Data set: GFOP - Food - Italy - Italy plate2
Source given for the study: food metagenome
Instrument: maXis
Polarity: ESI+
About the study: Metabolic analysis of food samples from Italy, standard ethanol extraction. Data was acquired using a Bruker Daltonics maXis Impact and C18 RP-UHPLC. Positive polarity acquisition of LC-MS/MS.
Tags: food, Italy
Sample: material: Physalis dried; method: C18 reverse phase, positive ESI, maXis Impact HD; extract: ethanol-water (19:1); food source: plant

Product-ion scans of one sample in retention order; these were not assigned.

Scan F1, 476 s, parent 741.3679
large | 741.3671
medium | 497.2732
small | 83.0499, 179.0719, 245.1042, 267.0845, 268.0888, 285.0938, 409.2194, 410.2285, 441.2502, 498.2753, 569.2183, 653.3148

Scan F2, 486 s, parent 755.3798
large | 511.2892, 755.3837
medium | 181.0855, 184.0741, 269.0988, 287.1118, 512.2924
small | 97.0299, 127.0377, 339.1437, 409.2214, 493.2830, 497.2766, 509.2803

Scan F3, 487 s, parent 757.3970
large | 757.3976
medium | 511.2882
small | 184.0732, 269.1014, 283.1184, 287.1100, 339.1426, 409.2188, 493.2780, 497.2709, 498.2740, 512.2905, 585.2451, 755.3835

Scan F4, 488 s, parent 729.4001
large | 729.4039
small | 141.1279, 167.0334, 325.1622, 339.1791, 343.1729, 357.1903, 377.2672, 378.2745, 413.2165, 414.2168, 427.2311, 428.2311, 441.2488

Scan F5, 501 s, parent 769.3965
large | 769.3969
medium | 483.2597, 509.2740, 525.2985
small | 184.0740, 285.0981

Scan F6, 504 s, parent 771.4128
large | 769.3975, 771.4089
medium | 537.3046
small | 167.0692, 184.0727, 255.0867, 525.3040, 526.3038, 538.3060, 539.3214

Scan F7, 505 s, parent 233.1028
large | 97.0298
medium | 139.0759
small | 69.0356, 81.0361, 98.0327, 99.0451, 109.0286, 127.0395, 145.0518

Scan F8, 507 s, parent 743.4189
large | 743.4188
medium | 427.2317
small | 155.1444, 167.0314, 255.0859, 339.1789, 340.1823, 357.1896, 358.1950, 428.2341, 429.2376, 571.2759, 655.3661

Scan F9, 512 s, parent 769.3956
large | 769.3976
medium | 525.3043
small | 83.0511, 167.0322, 181.0853, 247.1140, 267.0854, 285.0941, 411.1263, 423.2351, 437.2506, 526.3098, 527.3051, 681.3488

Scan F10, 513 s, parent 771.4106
large | 771.4149
medium | 525.3020, 769.3983
small | 181.0858, 184.0752, 267.0841, 311.1500, 423.2377, 469.2421, 483.2609, 511.2822, 526.3086, 669.3501

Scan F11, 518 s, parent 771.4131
large | 771.4131
small | 167.0315, 181.0881, 184.0733, 269.1002, 437.2494, 451.2679, 525.3032, 526.3072, 527.3101, 539.3210, 540.3245, 571.2344, 683.3613

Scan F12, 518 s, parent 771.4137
large | 771.4136
medium | 525.3035
small | 167.0735, 181.0863, 183.1764, 255.0838, 269.1000, 287.1113, 437.2508, 526.3071, 539.3204, 540.3207, 571.2378, 683.3596

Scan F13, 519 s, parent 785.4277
large | 184.0738, 783.4142
medium | 537.3025, 785.4253
small | 146.9853, 181.0895, 185.0740, 269.1009, 437.2557, 497.2732, 538.3088, 539.3216

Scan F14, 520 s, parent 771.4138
large | 771.4137
medium | 525.3050
small | 181.0861, 183.1754, 247.1205, 269.1008, 287.1121, 437.2523, 526.3069, 527.3089, 539.3209, 571.2358, 683.3601, 684.3640

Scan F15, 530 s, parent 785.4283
large | 184.0738, 785.4290
small | 97.0292, 141.1280, 185.0773, 325.1681, 395.2098, 409.2235, 483.2566, 484.2613, 497.2708, 498.2741, 697.3733, 698.3743

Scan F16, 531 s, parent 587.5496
large | 587.5479
small | 584.3999

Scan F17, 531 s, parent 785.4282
large | 785.4282
medium | 184.0738, 497.2716
small | 127.1130, 223.1358, 311.1472, 325.1281, 409.2220, 483.2583, 484.2616, 498.2750, 539.3187, 540.3201, 697.3780

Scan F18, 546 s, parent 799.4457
large | 799.4453
small | 141.1281, 155.1432, 184.0744, 237.1519, 325.1620, 339.1779, 409.2209, 483.2573, 484.2622, 497.2731, 498.2751, 499.2781, 711.3902

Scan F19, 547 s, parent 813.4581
large | 813.4609
medium | 184.0739, 497.2721
small | 155.1416, 184.9502, 186.9478, 325.1236, 339.1811, 341.3043, 357.1919, 498.2772, 509.2762, 641.3148, 811.4462

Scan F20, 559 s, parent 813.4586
large | 813.4606
medium | 184.0740
small | 141.1272, 185.0783, 325.1641, 339.1764, 409.2296, 423.2405, 497.2736, 498.2809, 511.2896, 512.2903, 631.5677, 641.2977

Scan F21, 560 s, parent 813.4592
large | 813.4613
small | 155.1432, 156.1475, 184.0742, 339.1784, 357.1912, 409.2190, 497.2731, 498.2763, 499.2784, 511.2883, 641.3141, 725.4180, 726.4153

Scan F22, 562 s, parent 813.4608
large | 813.4607
medium | 497.2723
small | 155.1445, 156.1466, 184.0746, 251.1644, 317.1993, 339.1790, 340.1827, 409.2205, 498.2748, 641.3183, 725.4103, 726.4157

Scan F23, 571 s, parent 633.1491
large | 633.1498
medium | 357.0667
small | 223.0657, 224.0668, 225.0600, 285.0102, 287.0142, 299.0629, 300.0613, 301.0603, 355.0703, 356.0694, 358.0719, 361.0247

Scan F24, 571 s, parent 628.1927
large | 223.0633, 299.0622, 355.0707
medium | 225.0428, 285.0102, 300.0601, 356.0748, 357.0713, 359.0286, 371.1044, 373.0913
small | 224.0619, 286.0110, 361.0273

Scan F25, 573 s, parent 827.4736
large | 827.4759
medium | 511.2893
small | 155.1438, 167.0322, 184.0752, 251.1621, 339.1447, 339.1766, 340.1802, 423.2280, 512.2926, 513.2913, 689.6415, 725.4056

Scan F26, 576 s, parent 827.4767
large | 827.4766
small | 141.1268, 184.0728, 325.1696, 437.2542, 507.2901, 511.2864, 525.3022, 526.3146, 689.6425, 739.4139

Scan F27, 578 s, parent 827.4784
large | 827.4763
medium | 184.0723, 525.3005
small | 325.1642, 526.3140, 599.4414

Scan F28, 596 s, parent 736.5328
large | 736.5327
small | 184.0747, 482.3087

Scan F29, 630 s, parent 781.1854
large | 184.0746, 781.1879
small | 185.0780, 301.0489, 355.0662, 357.0733, 360.0284, 361.0351, 778.5341

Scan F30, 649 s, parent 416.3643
large | 151.0762
medium | 150.0686, 191.1070, 416.3671
small | 123.0821, 135.0791, 149.0967, 152.0801, 163.0778, 177.0916, 178.0932, 205.1233
